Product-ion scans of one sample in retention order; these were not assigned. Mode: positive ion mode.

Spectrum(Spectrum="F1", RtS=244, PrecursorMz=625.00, mzs=np.array([84.9602,89.0598,91.0555,133.0866,177.1125,194.0974,195.1025,201.0474,279.0937,321.0959,336.2263,337.2292,377.2149,391.1953,417.1163,459.2807,481.2628,481.4850,482.2661,483.2683,495.2425,496.2454,497.2371,507.3157,508.3185,517.2233,619.4159,620.4186]), intensities=np.array([5,2,2,5,2,4,2,4,5,2,9,2,4,2,2,3,100,3,20,4,13,2,5,12,3,2,11,3]))

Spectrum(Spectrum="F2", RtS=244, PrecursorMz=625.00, mzs=np.array([84.9604,91.0549,97.9692,114.0922,120.0813,133.0864,140.0692,174.0923,194.0983,201.0478,279.0953,335.1936,336.2262,337.2288,377.2135,417.1157,435.2178,481.2625,482.2661,483.2680,495.2422,496.2456,497.2386,507.3155,508.3179,606.3835,619.4153,620.4187]), intensities=np.array([10,4,3,4,3,6,3,4,5,9,8,3,22,4,4,6,3,100,20,4,16,3,5,26,6,3,25,8]))

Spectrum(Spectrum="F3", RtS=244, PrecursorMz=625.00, mzs=np.array([84.9601,91.0543,97.9690,112.1122,114.0929,120.0809,133.0876,174.0913,194.0980,201.0480,232.1704,279.0938,335.1952,336.2259,337.2297,391.1938,405.1747,417.1165,435.2214,481.2626,482.2672,495.2411,507.3161,508.3178,606.3834,618.3839,619.4152,620.4178]), intensities=np.array([31,9,10,8,11,9,8,14,9,28,12,26,11,76,13,9,7,12,8,100,20,19,54,12,9,7,65,20]))

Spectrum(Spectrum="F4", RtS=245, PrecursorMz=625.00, mzs=np.array([84.9603,91.0542,97.9688,112.1124,114.0921,120.0815,140.0688,174.0920,201.0474,232.1705,279.0946,335.1954,336.2261,337.2283,391.1945,405.1745,417.1158,481.2634,482.2676,495.2424,507.3170,508.3206,514.3239,520.3487,565.2850,606.3843,619.4160,620.4186]), intensities=np.array([27,6,9,6,11,9,6,12,21,12,21,8,100,18,8,7,7,27,7,7,26,7,6,6,6,8,47,15]))

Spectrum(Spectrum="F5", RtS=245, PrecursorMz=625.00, mzs=np.array([84.9604,86.0973,91.0551,97.9692,112.1130,114.0921,120.0814,140.0690,174.0923,201.0472,229.1426,232.1702,279.0948,293.1381,301.0751,335.1961,336.2261,337.2298,391.1949,405.1732,407.2238,481.2626,507.3149,520.3467,565.2840,606.3859,619.4157,620.4188]), intensities=np.array([21,4,6,6,7,10,7,5,9,16,5,8,20,4,4,4,100,18,8,4,4,7,9,5,6,4,29,10]))

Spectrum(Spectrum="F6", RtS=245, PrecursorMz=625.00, mzs=np.array([84.9604,91.0551,97.9693,112.1122,114.0909,115.0540,120.0818,140.0685,174.0923,201.0478,229.1446,232.1706,235.1080,279.0948,293.1365,336.2263,337.2299,369.1347,391.1939,405.1744,435.2188,507.3190,514.3227,534.3644,565.2849,606.3834,619.4147,620.4167]), intensities=np.array([23,7,6,6,8,4,7,5,7,16,4,6,4,17,4,100,17,4,9,5,4,4,6,4,5,4,22,7]))

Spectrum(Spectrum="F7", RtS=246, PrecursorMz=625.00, mzs=np.array([84.9601,86.0970,91.0550,97.9701,112.1124,114.0915,115.0547,120.0807,140.0687,174.0924,194.0992,201.0474,217.1046,232.1706,235.1084,279.0945,301.0760,336.2263,337.2292,351.1264,391.1947,405.1736,514.3226,534.3621,565.2836,606.3823,619.4138,620.4171]), intensities=np.array([29,5,10,9,8,10,5,9,7,6,5,22,5,5,5,27,5,100,17,5,14,7,9,6,9,7,22,7]))

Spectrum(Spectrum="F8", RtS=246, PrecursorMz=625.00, mzs=np.array([84.9601,91.0552,97.9692,112.1122,114.0923,120.0811,140.0685,194.0964,201.0470,229.1420,279.0951,280.0958,297.1657,301.0761,336.2259,337.2272,369.1335,391.1939,405.1733,475.3287,514.3235,526.1329,534.3620,565.2844,606.3834,618.3859,619.4153,620.4162]), intensities=np.array([52,20,15,18,15,15,11,12,37,10,46,9,10,10,100,15,10,25,15,11,14,10,11,17,14,9,36,9]))

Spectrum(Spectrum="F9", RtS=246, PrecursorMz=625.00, mzs=np.array([84.9597,86.0974,91.0548,97.9688,112.1122,120.0814,140.0691,194.0976,201.0476,217.1039,229.1431,242.1539,279.0939,280.0985,293.1376,301.0770,314.1586,336.2265,391.1948,405.1743,475.3270,514.3218,526.1310,534.3613,565.2841,606.3829,619.4142,620.4169]), intensities=np.array([100,19,37,29,33,33,28,32,80,19,26,18,86,18,19,19,19,88,57,30,39,23,22,20,32,31,72,25]))

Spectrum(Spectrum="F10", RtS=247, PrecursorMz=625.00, mzs=np.array([84.9601,91.0544,97.9694,112.1125,115.0547,120.0813,140.0687,194.0968,201.0477,217.1043,229.1444,242.1539,279.0942,293.1388,297.1680,314.1588,331.1703,336.2257,391.1944,405.1738,449.1983,475.3267,514.3224,539.2686,565.2844,606.3842,619.4151,620.4162]), intensities=np.array([93,29,27,29,17,26,22,46,76,16,27,18,84,15,19,17,15,28,69,26,15,51,21,25,37,32,100,36]))

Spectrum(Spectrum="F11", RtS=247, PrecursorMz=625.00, mzs=np.array([84.9603,91.0547,97.9685,112.1127,120.0814,140.0681,194.0970,201.0470,229.1420,242.1541,279.0948,293.1365,297.1676,301.0761,303.1768,314.1584,391.1950,392.1972,405.1750,475.3262,476.3298,514.3226,539.2671,551.2800,565.2872,606.3849,619.4148,620.4158]), intensities=np.array([69,26,17,25,24,16,42,53,16,13,62,15,15,13,12,13,70,14,21,42,12,16,27,12,29,21,100,33]))

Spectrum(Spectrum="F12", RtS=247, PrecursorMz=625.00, mzs=np.array([84.9601,91.0542,97.9694,112.1128,120.0811,140.0682,194.0974,201.0471,229.1512,242.1556,279.0957,297.1662,303.1784,369.1360,391.1942,392.1985,405.1728,449.2001,461.2735,475.3268,476.3300,514.3221,534.3629,539.2687,565.2816,606.3857,619.4156,620.4160]), intensities=np.array([81,23,23,32,25,18,42,59,13,15,72,14,18,13,88,15,20,18,16,61,13,22,13,42,33,20,100,31]))

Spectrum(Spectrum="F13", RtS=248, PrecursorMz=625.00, mzs=np.array([84.9604,86.0975,91.0551,97.9689,112.1126,120.0816,140.0696,194.0972,201.0472,279.0942,280.0966,293.1369,297.1658,301.0767,303.1780,336.2207,391.1948,405.1735,449.1981,461.2703,475.3258,514.3227,539.2670,553.2504,565.2830,606.3846,619.4143,620.4147]), intensities=np.array([100,19,24,26,40,37,22,41,80,83,18,20,19,19,27,18,91,18,21,17,73,23,61,20,58,27,70,29]))

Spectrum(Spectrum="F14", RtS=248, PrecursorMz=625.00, mzs=np.array([84.9604,91.0547,97.9693,112.1118,120.0813,140.0681,194.0963,201.0470,248.1657,279.0947,280.0976,293.1359,303.1777,391.1945,399.1441,405.1746,449.2021,461.2735,475.3259,476.3295,514.3237,539.2669,553.2446,565.2842,566.2881,606.3828,619.4109,620.4147]), intensities=np.array([100,29,26,38,31,28,27,77,19,88,20,22,32,80,19,21,29,22,85,19,23,79,19,72,21,31,47,21]))

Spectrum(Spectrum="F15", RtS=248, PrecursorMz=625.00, mzs=np.array([84.9600,91.0546,97.9684,112.1121,115.0542,120.0816,140.0685,194.0971,201.0476,279.0934,287.0562,301.0767,303.1786,336.2166,391.1933,449.2001,461.2736,475.3261,476.3308,514.3203,539.2686,540.2690,551.2833,553.2479,565.2831,566.2866,606.3844,619.4117]), intensities=np.array([100,27,28,34,18,37,25,22,69,68,19,18,47,19,47,28,37,95,22,26,94,24,19,23,66,18,35,21]))

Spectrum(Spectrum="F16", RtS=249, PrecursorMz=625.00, mzs=np.array([84.9599,86.0975,91.0542,97.9697,112.1130,120.0805,140.0692,201.0480,270.2046,279.0939,293.1388,301.0761,303.1787,391.1935,435.2202,449.1987,453.3446,461.2731,475.3257,476.3290,514.3234,539.2678,540.2728,551.2790,553.2490,565.2830,606.3837,618.3853]), intensities=np.array([73,14,19,19,20,20,18,61,14,63,19,13,41,33,19,23,14,32,100,23,21,83,23,22,21,33,31,14]))

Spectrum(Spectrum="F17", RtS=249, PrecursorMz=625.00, mzs=np.array([84.9602,91.0544,97.9691,112.1119,120.0811,140.0682,201.0469,270.2064,279.0935,287.0555,293.1373,301.0776,303.1778,377.2128,391.1932,435.2198,449.1991,461.2739,475.3253,476.3285,514.3210,536.3070,539.2668,540.2711,551.2819,553.2485,565.2809,606.3845]), intensities=np.array([60,18,19,17,16,17,49,13,52,14,12,13,40,13,29,24,22,28,100,24,19,12,73,18,25,19,16,24]))

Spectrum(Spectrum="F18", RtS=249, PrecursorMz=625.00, mzs=np.array([84.9600,91.0547,97.9693,112.1126,120.0809,133.0855,140.0694,201.0471,279.0950,287.0573,297.1668,303.1787,377.2148,391.1945,435.2198,449.1998,461.2762,475.3256,476.3282,514.3225,525.2871,536.3073,539.2678,540.2725,551.2804,553.2499,606.3826,618.3836]), intensities=np.array([68,18,20,17,16,13,18,54,63,25,15,57,15,34,30,25,23,100,24,21,21,14,81,21,23,20,24,16]))

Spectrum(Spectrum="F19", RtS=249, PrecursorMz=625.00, mzs=np.array([84.9600,91.0543,97.9686,112.1123,120.0818,140.0684,201.0469,270.2054,279.0946,287.0553,301.0769,303.1785,377.2150,391.1946,435.2200,449.2001,451.2511,461.2736,475.3253,476.3282,514.3227,525.2870,539.2677,540.2711,551.2802,553.2484,606.3867,618.3845]), intensities=np.array([62,18,22,15,21,17,47,22,54,31,14,50,19,35,36,23,16,14,69,16,21,55,100,22,15,19,19,17]))

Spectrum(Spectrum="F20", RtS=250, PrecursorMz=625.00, mzs=np.array([84.9600,91.0548,97.9689,106.0664,112.1122,120.0816,133.0852,140.0683,201.0476,270.2065,279.0940,287.0559,303.1782,377.2152,391.1940,435.2196,449.2004,451.2515,475.3264,501.1762,514.3214,525.2882,526.2906,539.2682,540.2730,553.2479,606.3820,618.3845]), intensities=np.array([45,13,13,10,11,14,10,10,30,19,37,23,33,14,21,26,15,12,28,11,14,100,23,83,20,13,10,12]))

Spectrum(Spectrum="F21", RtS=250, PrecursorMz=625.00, mzs=np.array([84.9599,91.0547,97.9691,106.0666,120.0813,133.0871,140.0686,201.0476,232.1708,270.2062,279.0942,287.0557,303.1790,377.2148,391.1943,435.2206,449.1996,451.2520,475.3259,501.1743,514.3234,525.2886,526.2911,539.2681,540.2709,541.2685,553.2481,606.3855]), intensities=np.array([24,7,7,8,6,9,6,17,9,10,18,9,17,9,12,15,9,6,7,8,6,100,23,62,14,8,6,5]))

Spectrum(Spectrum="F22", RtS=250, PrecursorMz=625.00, mzs=np.array([84.9603,91.0551,97.9690,106.0658,112.1130,120.0817,133.0872,201.0468,232.1696,270.2064,279.0936,280.0974,287.0569,303.1775,377.2148,391.1935,435.2192,449.2000,501.1749,503.3057,514.3232,525.2883,526.2915,527.2941,539.2678,540.2706,541.2646,553.2486]), intensities=np.array([14,3,4,5,4,4,7,10,5,5,13,3,3,11,7,7,10,6,5,3,4,100,22,4,45,9,7,4]))

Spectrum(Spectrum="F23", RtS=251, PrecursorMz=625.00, mzs=np.array([84.9602,89.0599,97.9694,106.0651,112.1128,120.0811,133.0867,140.0678,177.1122,201.0471,232.1705,279.0950,303.1782,311.1848,377.2145,391.1943,435.2205,449.2003,451.2514,501.1731,503.3055,525.2885,526.2920,527.2936,539.2681,540.2712,541.2651,553.2474]), intensities=np.array([9,3,3,3,2,3,6,2,3,7,3,8,9,3,7,6,8,4,2,5,3,100,21,4,33,7,6,3]))

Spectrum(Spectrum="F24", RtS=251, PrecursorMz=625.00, mzs=np.array([84.9600,89.0607,91.0545,97.9692,106.0656,120.0817,133.0866,171.1050,201.0470,232.1703,274.1819,279.0942,303.1784,311.1837,377.2152,391.1951,435.2194,449.2002,451.2531,501.1756,503.3073,525.2887,526.2921,527.2936,539.2677,540.2709,541.2631,553.2468]), intensities=np.array([8,3,2,2,2,3,6,2,6,2,3,6,7,3,10,5,8,3,2,4,4,100,23,4,23,5,6,2]))

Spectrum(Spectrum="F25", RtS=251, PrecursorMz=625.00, mzs=np.array([84.9602,89.0603,91.0542,97.9688,112.1129,133.0863,171.1041,177.1122,201.0465,274.1803,279.0938,303.1780,311.1833,377.2143,378.2197,391.1938,435.2202,449.1986,501.1729,503.3061,525.2882,525.5206,526.2915,527.2937,539.2678,540.2705,541.2628,553.2474]), intensities=np.array([6,3,2,2,2,5,2,2,5,3,6,7,3,9,2,5,8,3,2,3,100,2,23,4,18,4,6,2]))

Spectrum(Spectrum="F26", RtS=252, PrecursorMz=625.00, mzs=np.array([84.9602,89.0601,97.9692,133.0865,171.1044,177.1129,186.1274,201.0471,249.1571,274.1805,279.0948,303.1781,311.1838,377.2149,378.2174,391.1945,435.2206,436.2249,449.2002,503.3056,509.2590,525.2889,525.5209,526.2922,527.2941,539.2683,540.2722,541.2634]), intensities=np.array([6,2,2,5,2,2,2,5,2,3,6,5,3,11,2,6,9,2,3,3,2,100,2,22,4,15,4,5]))

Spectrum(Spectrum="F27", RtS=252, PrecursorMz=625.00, mzs=np.array([84.9601,89.0604,91.0543,97.9687,133.0862,177.1128,201.0474,249.1572,274.1800,279.0945,303.1783,311.1830,377.2147,378.2187,391.1943,407.2260,435.2199,436.2251,449.1999,503.3067,525.2885,525.5206,526.2918,527.2938,539.2676,540.2712,541.2645,620.4004]), intensities=np.array([6,3,2,2,6,2,4,3,4,5,6,4,12,2,7,2,10,2,3,3,100,2,22,4,15,4,6,2]))

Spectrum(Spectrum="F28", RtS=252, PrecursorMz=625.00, mzs=np.array([84.9598,89.0603,97.9692,133.0861,177.1126,201.0466,249.1581,274.1808,279.0936,303.1777,311.1836,377.2146,378.2197,391.1936,407.2249,435.2206,436.2239,449.2009,493.2278,503.3062,525.2881,525.5198,526.2917,527.2944,539.2678,540.2711,541.2627,620.3998]), intensities=np.array([6,2,2,5,2,4,3,4,5,7,5,13,3,7,3,12,2,4,2,3,100,2,23,4,13,3,5,2]))

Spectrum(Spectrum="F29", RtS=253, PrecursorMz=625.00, mzs=np.array([84.9600,89.0602,97.9691,133.0862,177.1106,201.0469,249.1581,274.1812,279.0943,303.1781,311.1837,377.2144,378.2186,391.1942,407.2247,421.2413,435.2206,436.2234,449.2007,503.3067,525.2881,525.5201,526.2918,527.2939,539.2669,540.2703,541.2618,620.4000]), intensities=np.array([5,2,2,5,2,4,3,5,5,5,4,13,2,6,2,2,9,2,3,3,100,3,22,4,9,2,5,2]))

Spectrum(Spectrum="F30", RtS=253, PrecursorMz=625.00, mzs=np.array([84.9600,89.0595,133.0864,177.1126,201.0472,249.1584,274.1803,279.0941,303.1780,311.1841,377.2144,378.2189,391.1941,407.2254,421.2408,435.2197,449.2000,503.3058,509.2572,525.2880,525.5201,526.2915,527.2943,539.2673,540.2717,541.2623,542.2640,620.3987]), intensities=np.array([3,2,5,2,3,2,4,3,3,3,12,2,5,2,2,5,2,4,1,100,3,23,4,6,1,5,1,1]))

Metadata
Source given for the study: cover crops
Preparation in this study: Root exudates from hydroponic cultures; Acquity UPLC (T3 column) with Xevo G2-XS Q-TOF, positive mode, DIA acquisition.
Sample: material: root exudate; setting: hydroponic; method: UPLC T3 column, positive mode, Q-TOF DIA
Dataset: CoverCrop RootExudates LCMS/MS DIA
Keywords: cover crops, root exudates
Repository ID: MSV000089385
